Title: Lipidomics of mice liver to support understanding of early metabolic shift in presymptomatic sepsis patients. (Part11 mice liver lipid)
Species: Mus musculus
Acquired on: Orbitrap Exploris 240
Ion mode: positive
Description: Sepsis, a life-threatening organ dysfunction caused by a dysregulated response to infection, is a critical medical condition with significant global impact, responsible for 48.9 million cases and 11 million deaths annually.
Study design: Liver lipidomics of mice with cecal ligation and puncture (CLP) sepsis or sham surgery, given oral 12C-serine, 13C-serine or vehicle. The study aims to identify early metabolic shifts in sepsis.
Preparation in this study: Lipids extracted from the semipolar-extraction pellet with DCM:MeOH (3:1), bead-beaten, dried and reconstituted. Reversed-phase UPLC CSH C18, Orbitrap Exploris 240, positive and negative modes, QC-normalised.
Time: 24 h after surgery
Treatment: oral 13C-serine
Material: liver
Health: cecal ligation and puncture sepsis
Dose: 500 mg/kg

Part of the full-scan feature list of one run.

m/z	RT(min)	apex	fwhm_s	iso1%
726.141	3.72	6.2e6	5	67
702.213	3.73	2.7e9	5	66
667.176	3.73	4.4e7	5	-
758.276	3.73	3.5e7	5	58
668.177	3.73	3.1e7	5	-
686.187	3.73	2.1e7	4	-
355.070	3.73	1.9e7	4	28
744.261	3.73	1.9e7	5	65
707.169	3.73	1.5e7	5	66
687.186	3.73	1.5e7	5	51
703.150	3.73	1.3e7	4	62
463.131	3.73	8.3e6	4	45
519.139	3.73	5.1e6	4	-
431.086	3.73	4.3e6	4	-
730.245	3.74	8.2e7	5	66
202.078	3.74	6.5e7	4	10
445.120	3.74	4.3e7	4	43
371.101	3.74	3.5e7	4	33
685.187	3.74	2.9e7	5	-
669.175	3.74	2.2e7	4	45
223.064	3.74	2.0e7	4	-
203.086	3.74	1.4e7	3	-
429.089	3.74	1.4e7	4	-
315.093	3.74	1.2e7	5	28
297.082	3.74	1.1e7	4	22
359.028	3.74	8.2e6	3	-
299.062	3.74	7.0e6	5	26
430.090	3.74	6.4e6	4	-
723.142	3.75	1.7e7	6	-
725.142	3.75	9.5e6	6	-
225.043	3.75	5.5e6	5	-
593.158	3.77	2.1e7	5	55
628.194	3.77	1.1e7	7	62
633.150	3.78	4.3e6	3	-
656.226	3.80	4.4e6	8	53
338.342	3.90	7.7e6	5	24
688.161	3.94	1.5e7	5	62
667.176	4.10	1.7e7	5	64
595.137	4.10	4.3e6	4	57
624.255	4.13	9.4e6	4	49
